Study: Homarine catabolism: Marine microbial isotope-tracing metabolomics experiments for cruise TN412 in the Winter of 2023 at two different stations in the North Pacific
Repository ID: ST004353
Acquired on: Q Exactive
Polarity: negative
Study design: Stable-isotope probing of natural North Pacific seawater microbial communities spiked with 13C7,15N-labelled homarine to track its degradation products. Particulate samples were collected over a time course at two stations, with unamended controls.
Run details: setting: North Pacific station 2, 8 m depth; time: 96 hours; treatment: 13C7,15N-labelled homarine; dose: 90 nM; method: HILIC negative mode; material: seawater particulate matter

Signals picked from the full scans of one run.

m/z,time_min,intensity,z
94.979,23.98,3.5e5,-
99.008,23.98,7.8e4,-
200.057,23.98,6.2e4,-
280.906,23.98,6.1e4,-
174.078,23.98,5.4e4,-
204.089,23.99,5.3e4,-
61.009,23.99,5.1e4,-
164.939,23.99,5.1e4,-
94.992,24.01,3.1e5,-
61.017,24.01,3.1e5,-
61.027,24.01,7.0e4,-
102.055,24.01,6.5e4,-
230.068,24.01,6.2e4,-
117.029,24.01,6.1e4,-
229.073,24.01,5.3e4,-
90.018,24.01,5.1e4,-
174.974,24.01,5.1e4,-
112.998,24.02,9.2e4,-
164.082,24.02,6.6e4,-
135.030,24.04,2.6e5,-
191.093,24.04,8.2e4,-
192.041,24.04,7.0e4,-
103.003,24.04,6.5e4,-
77.013,24.04,6.4e4,-
128.009,24.04,6.4e4,-
220.084,24.04,5.8e4,-
117.091,24.06,5.3e4,-
82.016,24.06,4.9e4,-
100.003,24.07,2.6e5,-
116.927,24.07,1.6e5,-
160.062,24.07,7.8e4,-
140.034,24.07,5.9e4,-
122.071,24.07,5.9e4,-
184.062,24.07,5.7e4,-
199.062,24.09,7.2e4,-
174.030,24.09,6.2e4,-
198.956,24.09,6.1e4,-
256.911,24.09,6.0e4,-
165.066,24.09,5.5e4,-
143.107,24.10,1.7e5,-
115.039,24.10,1.3e5,-
185.046,24.10,7.9e4,-
139.062,24.10,5.5e4,-
124.059,24.10,5.0e4,-
61.987,24.12,4.6e5,-
158.035,24.12,1.3e5,-
123.038,24.12,1.3e5,-
217.073,24.12,9.4e4,-
93.045,24.12,9.0e4,-
96.959,24.12,7.0e4,-
158.046,24.12,5.8e4,-
184.007,24.14,1.1e5,-
238.949,24.14,8.2e4,-
117.045,24.14,8.1e4,-
78.918,24.14,7.2e4,-
120.027,24.14,6.0e4,-
80.964,24.15,5.2e5,-
75.993,24.15,3.1e5,-
89.013,24.15,2.1e5,-
61.004,24.15,6.8e4,-
143.035,24.15,6.2e4,-
214.933,24.15,6.0e4,-
233.068,24.15,5.8e4,-
159.040,24.15,5.0e4,-
162.078,24.15,5.0e4,-
138.030,24.17,5.0e5,-
72.992,24.17,5.0e5,-
94.029,24.17,4.2e5,-
84.019,24.17,3.6e5,-
100.003,24.17,3.6e5,-
187.062,24.17,2.9e5,-
151.050,24.17,2.5e5,-
155.045,24.17,2.3e5,-
135.055,24.17,2.1e5,-
151.062,24.17,1.5e5,-
108.056,24.17,1.5e5,-
190.073,24.17,9.3e4,-
135.067,24.17,9.1e4,-
144.020,24.17,8.6e4,-
230.068,24.17,7.5e4,-
142.061,24.17,7.4e4,-
84.044,24.17,7.1e4,-
171.041,24.17,7.0e4,-
176.082,24.17,6.7e4,-
142.025,24.17,6.5e4,-
198.052,24.17,6.4e4,-
197.068,24.17,6.1e4,-
345.888,24.17,5.8e4,-
204.052,24.17,5.7e4,-
80.024,24.17,5.7e4,-
114.030,24.17,5.1e4,-
129.091,24.18,1.1e5,-
148.112,24.18,5.4e4,-
208.073,24.20,6.2e4,-
68.995,24.20,4.8e4,-
114.985,24.21,1.1e5,-
87.008,24.23,2.3e5,-
218.068,24.23,9.3e4,-
166.025,24.23,7.6e4,-
484.838,24.23,7.3e4,-
244.084,24.23,5.2e4,-
98.043,24.23,5.2e4,-
459.841,24.23,4.9e4,-
123.019,24.24,5.3e5,-
124.039,24.24,1.2e5,-
108.044,24.24,1.0e5,-
126.038,24.24,9.4e4,-
93.028,24.24,9.1e4,-
176.057,24.24,8.7e4,-
169.061,24.24,8.1e4,-
504.834,24.24,7.7e4,-
292.906,24.24,7.7e4,-
537.820,24.24,5.8e4,-
247.912,24.26,6.9e4,-
333.880,24.28,8.4e4,-
189.041,24.29,9.8e4,-
168.077,24.29,9.5e4,-
148.014,24.29,8.6e4,-
325.892,24.29,5.8e4,-
196.935,24.31,1.8e5,-
139.014,24.31,1.4e5,-
94.040,24.31,1.3e5,-
209.068,24.31,1.3e5,-
192.077,24.31,7.9e4,-
195.052,24.31,7.8e4,-
200.057,24.31,7.2e4,-
83.000,24.32,6.8e4,-
262.908,24.34,4.4e5,-
71.013,24.34,1.7e5,-
172.051,24.34,1.2e5,-
288.920,24.34,1.1e5,-
130.014,24.34,6.7e4,-
115.014,24.35,2.2e5,-
92.032,24.35,1.4e5,-
107.037,24.35,9.1e4,-
394.851,24.37,3.5e5,-
123.030,24.37,1.3e5,-
112.984,24.37,1.3e5,-
206.937,24.37,1.0e5,-
168.961,24.37,9.5e4,-
352.894,24.38,5.2e5,-
328.879,24.38,4.0e5,-
337.390,24.38,3.1e5,-
185.971,24.38,9.8e4,-
207.088,24.38,8.0e4,-
311.892,24.40,4.7e5,-
126.030,24.40,3.3e5,-
165.077,24.40,1.0e5,-
110.024,24.41,4.4e5,-
67.029,24.41,4.2e5,-
458.859,24.41,1.8e5,-
80.916,24.41,1.2e5,-
100.003,24.43,3.6e5,-
149.035,24.43,3.2e5,-
410.867,24.43,2.7e5,-
85.040,24.43,2.3e5,-
304.902,24.43,2.2e5,-
162.030,24.43,2.1e5,-
376.881,24.43,2.1e5,-
115.050,24.43,1.9e5,-
188.057,24.43,1.8e5,-
108.027,24.43,1.8e5,-
170.056,24.43,1.8e5,-
127.014,24.43,1.7e5,-
443.854,24.43,1.7e5,-
194.057,24.43,1.7e5,-
109.003,24.43,1.7e5,-
239.930,24.43,1.3e5,-
165.030,24.43,1.3e5,-
123.741,24.43,1.3e5,-
128.046,24.43,1.2e5,-
174.067,24.43,1.2e5,-
418.866,24.44,5.6e5,-
496.337,24.44,3.6e5,-
160.051,24.44,3.3e5,-
410.368,24.44,3.2e5,-
337.889,24.44,2.2e5,-
137.046,24.44,2.1e5,-
128.034,24.44,1.8e5,-
167.045,24.44,1.7e5,-
117.020,24.44,1.7e5,-
96.056,24.44,1.7e5,-
203.057,24.44,1.7e5,-
156.041,24.44,1.5e5,-
112.051,24.44,1.1e5,-
82.040,24.46,4.7e5,-
524.831,24.46,3.0e5,-
104.024,24.46,2.6e5,-
177.077,24.46,2.2e5,-
182.056,24.46,2.1e5,-
258.909,24.46,2.1e5,-
143.045,24.46,1.8e5,-
177.041,24.46,1.7e5,-
463.849,24.48,3.8e5,-
141.030,24.48,3.3e5,-
100.039,24.48,2.8e5,-
357.885,24.48,2.7e5,-
91.021,24.48,2.5e5,-
116.034,24.48,2.2e5,-
496.836,24.49,2.9e5,-
